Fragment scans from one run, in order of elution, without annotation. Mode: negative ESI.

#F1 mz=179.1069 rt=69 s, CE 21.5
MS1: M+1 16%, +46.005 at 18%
115.919:1 179.107:100

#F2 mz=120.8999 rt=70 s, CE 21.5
69.936:17 69.940:100
94.100:8 120.900:37

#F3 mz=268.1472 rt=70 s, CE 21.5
59.012:1 98.954:1
141.091:12 142.094:12
211.092:1 223.134:4
223.169:1 224.173:17
268.146:100

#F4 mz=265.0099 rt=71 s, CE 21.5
96.958:100

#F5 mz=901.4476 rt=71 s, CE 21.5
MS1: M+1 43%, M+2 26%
265.148:100

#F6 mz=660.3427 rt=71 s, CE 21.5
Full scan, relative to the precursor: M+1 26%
265.148:100 394.185:2

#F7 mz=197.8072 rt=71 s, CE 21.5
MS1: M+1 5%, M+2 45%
160.841:9 162.838:24
197.807:100

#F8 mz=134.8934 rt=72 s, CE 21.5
75.007:1 99.924:1
117.918:1 134.893:100

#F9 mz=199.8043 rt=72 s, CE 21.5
162.838:17 164.835:15
199.804:100

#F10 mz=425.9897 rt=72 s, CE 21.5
112.984:2 160.841:4
277.184:3 346.033:100
425.992:4

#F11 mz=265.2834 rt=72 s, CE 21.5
70.010:61 96.958:100

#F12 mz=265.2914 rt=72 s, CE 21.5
69.540:67 96.958:100

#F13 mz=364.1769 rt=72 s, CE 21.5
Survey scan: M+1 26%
115.919:1 116.927:2
152.112:1 180.890:7
214.224:1 295.075:1
301.940:1 304.185:2
304.818:1 307.106:13
308.113:5 321.158:6
322.168:1 332.178:1
364.177:100

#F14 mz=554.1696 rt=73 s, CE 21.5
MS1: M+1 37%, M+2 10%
70.979:3 99.925:1
100.932:12 115.919:31
158.974:100 265.148:1

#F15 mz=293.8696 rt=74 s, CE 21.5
71.012:9 193.158:3
200.858:3 220.146:11
221.154:67 222.158:13
236.105:100 237.108:19
249.186:1

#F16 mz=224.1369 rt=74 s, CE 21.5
51.077:2 53.054:2
179.107:100 181.159:3
196.142:5 224.137:75

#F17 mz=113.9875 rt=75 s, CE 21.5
59.049:6 63.982:4
68.994:100 69.998:87
89.020:5 93.074:4
97.930:25 113.988:12

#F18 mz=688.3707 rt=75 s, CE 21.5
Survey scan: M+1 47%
71.012:1 99.007:3
99.037:1 112.004:2
221.154:13 236.105:22
291.189:1 293.176:81
294.171:4 313.784:1
332.185:2 334.166:100
350.199:2 358.165:2
367.212:1 376.176:3
394.187:29 591.774:1

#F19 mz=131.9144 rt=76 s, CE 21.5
84.039:2 99.924:15
100.932:7 115.847:1
115.919:100

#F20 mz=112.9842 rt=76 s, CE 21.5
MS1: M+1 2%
68.994:100 70.913:1
112.984:10

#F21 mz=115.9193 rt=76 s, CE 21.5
99.924:10 115.919:100

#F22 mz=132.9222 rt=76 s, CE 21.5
100.932:5 115.919:100
116.919:4 132.922:19

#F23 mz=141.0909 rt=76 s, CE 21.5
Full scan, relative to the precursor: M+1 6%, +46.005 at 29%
73.028:3 74.987:3
99.080:7 138.042:3
141.091:100

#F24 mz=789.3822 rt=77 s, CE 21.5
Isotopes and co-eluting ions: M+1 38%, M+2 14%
99.007:1 112.004:1
294.171:3 332.188:1
334.166:100 350.199:1
358.167:2 376.178:3
394.187:39

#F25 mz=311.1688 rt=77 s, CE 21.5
139.112:10 155.107:2
171.102:64 183.101:2
185.118:5 201.112:15
211.133:2 275.202:7
293.212:30 311.168:100

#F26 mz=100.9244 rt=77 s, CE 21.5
99.924:45 100.924:61
100.932:100 101.059:2

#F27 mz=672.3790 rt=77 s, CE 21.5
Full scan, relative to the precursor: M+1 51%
70.928:3 70.932:1
79.952:1 79.957:2
277.184:100

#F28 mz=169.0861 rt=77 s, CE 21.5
81.923:3 102.056:3
125.096:100 134.864:11
134.894:32 169.086:30

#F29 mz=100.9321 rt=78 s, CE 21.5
99.924:40 100.925:53
100.932:100 101.059:1

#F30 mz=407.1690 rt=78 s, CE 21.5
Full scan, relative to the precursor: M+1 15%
68.994:7 112.984:100
253.086:1

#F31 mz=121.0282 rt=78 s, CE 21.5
69.506:2 69.767:4
69.771:23 121.028:100

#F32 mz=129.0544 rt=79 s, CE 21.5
85.028:97 118.937:67
129.055:100

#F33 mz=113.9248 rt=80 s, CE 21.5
60.942:2 68.994:35
69.998:28 70.063:17
78.937:2 97.930:10
103.933:2 113.925:100

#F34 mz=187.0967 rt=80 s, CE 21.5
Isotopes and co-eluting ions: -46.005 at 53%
98.937:9 99.924:17
113.925:21 125.096:43
141.127:5 142.928:5
187.097:100

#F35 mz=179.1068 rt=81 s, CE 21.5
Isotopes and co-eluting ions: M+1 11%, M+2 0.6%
179.027:1 179.074:1
179.081:1 179.107:100
179.133:1 179.140:1

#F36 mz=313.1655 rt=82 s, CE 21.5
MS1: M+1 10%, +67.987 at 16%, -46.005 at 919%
59.012:8 75.007:12
91.021:17 162.950:8
167.148:7 254.876:8
267.160:25 267.194:16
274.736:7 295.222:9
313.168:100

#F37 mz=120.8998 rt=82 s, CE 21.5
50.257:10 51.206:9
66.201:8 69.992:100
74.349:10 97.267:12
100.925:10

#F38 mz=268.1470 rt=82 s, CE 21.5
59.012:5 69.885:2
84.924:2 98.954:3
121.013:2 210.089:3
211.092:8 211.234:2
224.175:3 226.152:2
268.146:100

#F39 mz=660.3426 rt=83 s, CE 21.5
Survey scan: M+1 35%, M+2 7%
70.012:1 265.148:100

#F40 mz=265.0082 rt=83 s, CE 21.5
96.958:100

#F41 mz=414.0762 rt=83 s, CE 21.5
70.064:25 99.924:3
140.045:3 154.894:4
155.892:2 179.979:2
257.051:3 265.148:100
266.152:9 370.088:7

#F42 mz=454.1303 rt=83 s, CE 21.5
67.098:11 99.924:93
100.932:19 115.919:52
144.922:47 228.187:12
363.018:12 409.132:100

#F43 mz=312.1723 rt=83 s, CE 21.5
80.046:2 139.111:5
171.102:19 172.105:15
202.116:5 268.208:2
276.205:5 294.216:15
312.172:100

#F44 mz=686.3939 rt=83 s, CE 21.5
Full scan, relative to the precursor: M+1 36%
73.916:2 75.092:2
210.068:2 241.023:2
291.200:100 291.227:2

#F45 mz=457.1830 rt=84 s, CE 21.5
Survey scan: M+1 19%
53.065:5 61.987:100
99.924:9 124.857:6
144.922:8 407.081:6
412.152:16

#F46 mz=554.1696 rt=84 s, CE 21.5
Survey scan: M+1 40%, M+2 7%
99.924:1 100.932:12
115.919:29 158.974:100

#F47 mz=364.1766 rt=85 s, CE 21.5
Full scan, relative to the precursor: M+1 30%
78.032:3 116.927:7
180.890:38 202.927:4
285.117:5 307.104:10
308.115:5 364.176:100

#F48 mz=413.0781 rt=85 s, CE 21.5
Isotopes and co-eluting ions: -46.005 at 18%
70.005:8 70.011:48
70.014:10 99.925:5
117.011:4 154.894:22
265.147:100 321.068:16
328.255:5 367.073:9

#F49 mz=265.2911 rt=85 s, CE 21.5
96.958:100

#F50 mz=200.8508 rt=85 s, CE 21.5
99.924:100

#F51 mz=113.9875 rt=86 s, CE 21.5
68.994:100 69.998:87
97.930:48 113.988:21

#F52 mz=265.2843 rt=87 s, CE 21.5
96.958:100

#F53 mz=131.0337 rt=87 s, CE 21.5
87.044:20 99.924:58
113.925:100 131.034:8

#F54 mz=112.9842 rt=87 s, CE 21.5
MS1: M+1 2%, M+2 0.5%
68.994:100 70.916:1
112.984:11

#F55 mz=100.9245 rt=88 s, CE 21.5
83.929:1 98.111:1
100.925:100

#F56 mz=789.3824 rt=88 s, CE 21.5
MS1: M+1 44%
57.925:1 99.007:3
112.004:2 180.078:1
294.171:3 332.188:2
334.166:100 334.226:2
350.197:2 358.165:3
376.177:3 394.187:43
502.135:1 564.878:2
666.763:1

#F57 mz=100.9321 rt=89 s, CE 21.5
99.924:38 100.925:43
100.932:100 100.962:1

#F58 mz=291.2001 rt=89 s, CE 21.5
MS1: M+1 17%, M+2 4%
79.957:1 291.200:100

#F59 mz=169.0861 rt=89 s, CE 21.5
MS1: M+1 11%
125.060:4 125.096:100
134.894:9 169.086:34

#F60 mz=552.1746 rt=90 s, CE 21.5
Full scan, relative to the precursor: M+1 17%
71.059:18 98.937:11
113.925:25 156.980:100
243.819:3 453.185:4

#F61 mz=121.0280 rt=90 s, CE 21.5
71.058:9 71.062:4
121.028:100

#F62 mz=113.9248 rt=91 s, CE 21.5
68.994:25 69.998:22
75.108:1 76.073:1
93.023:1 97.930:8
113.925:100

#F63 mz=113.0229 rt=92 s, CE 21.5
68.994:100

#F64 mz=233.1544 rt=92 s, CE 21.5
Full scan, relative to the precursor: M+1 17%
55.047:1 60.004:1
76.020:1 83.049:1
99.007:1 129.018:1
184.097:1 188.942:1
233.154:100

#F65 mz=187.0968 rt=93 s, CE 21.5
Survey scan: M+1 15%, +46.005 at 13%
53.971:4 55.020:3
61.980:4 94.117:4
97.930:5 98.937:4
99.924:13 113.925:17
115.919:6 125.096:38
138.142:4 142.928:5
143.898:6 158.860:3
159.893:4 169.086:4
187.097:100

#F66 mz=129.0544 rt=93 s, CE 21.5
66.044:97 120.032:82
129.054:100

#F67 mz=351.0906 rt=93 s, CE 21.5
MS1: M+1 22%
99.924:35 111.889:2
131.914:100 223.270:3
306.050:3 351.089:4

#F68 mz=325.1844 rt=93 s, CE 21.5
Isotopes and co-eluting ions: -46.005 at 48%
86.936:2 325.184:100

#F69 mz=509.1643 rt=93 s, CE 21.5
68.994:8 112.984:100
113.988:9

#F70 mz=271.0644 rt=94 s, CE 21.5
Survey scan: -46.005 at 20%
55.075:2 70.063:14
70.068:4 82.000:2
99.924:4 100.933:2
106.921:2 115.919:4
116.927:15 133.823:2
152.962:2 197.769:2
227.074:4 259.065:2
271.064:100

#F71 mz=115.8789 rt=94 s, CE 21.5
69.754:11 69.758:13
99.924:100

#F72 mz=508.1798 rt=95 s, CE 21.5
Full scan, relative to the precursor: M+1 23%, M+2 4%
68.994:8 69.094:2
112.984:100

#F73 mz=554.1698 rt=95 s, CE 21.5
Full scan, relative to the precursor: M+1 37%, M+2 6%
69.927:2 69.932:1
100.932:12 115.919:28
158.974:100

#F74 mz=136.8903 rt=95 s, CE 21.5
77.079:2 93.033:6
93.044:2 136.891:100

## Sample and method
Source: Solanum lycopersicum
Acquired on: Thermo Q Exactive Plus Orbitrap
Treatment: hypoxia (48 h waterlogging)
Method: C30 reversed phase, negative mode
Strain: Moneymaker
Material: roots
Extract: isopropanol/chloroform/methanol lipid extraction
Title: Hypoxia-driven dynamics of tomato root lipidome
